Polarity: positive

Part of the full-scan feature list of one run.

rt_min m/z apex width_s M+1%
0.77 513.273 5.4e4 6 -
0.78 533.921 6.8e4 9 -
0.78 525.606 4.1e4 6 -
0.78 505.046 4.0e4 4 -
0.79 532.353 7.1e4 9 -
0.79 505.117 6.6e4 9 -
0.79 511.322 6.1e4 5 -
0.79 507.232 5.0e4 5 -
0.79 539.365 5.0e4 6 -
0.79 513.176 4.7e4 4 -
0.81 537.306 5.8e4 6 -
0.81 509.884 5.5e4 8 87
0.81 507.352 4.4e4 9 -
0.81 514.534 4.1e4 5 -
0.82 503.164 6.4e4 7 -
0.82 501.086 5.5e4 9 -
0.82 548.408 5.1e4 4 -
0.82 537.230 5.0e4 6 -
0.82 544.309 4.6e4 6 -
0.83 537.438 6.1e4 9 -
0.83 523.038 6.0e4 9 -
0.83 513.806 5.6e4 9 -
0.83 542.373 5.5e4 9 -
0.83 522.202 5.3e4 6 -
0.83 540.328 5.0e4 5 -
0.84 511.563 7.0e4 9 -
0.84 520.222 6.9e4 9 -
0.84 509.404 6.6e4 9 -
0.84 540.283 6.3e4 6 -
0.84 509.435 5.6e4 9 -
0.85 536.352 7.2e4 9 -
0.85 519.941 7.0e4 9 -
0.85 519.472 6.0e4 4 -
0.85 503.501 5.3e4 9 -
0.90 550.591 6.0e4 5 -
0.94 563.539 7.2e4 9 -
1.00 592.397 6.9e4 9 -
2.07 914.213 6.8e4 5 -
2.15 904.322 5.8e4 5 -
2.23 950.319 3.7e4 9 90
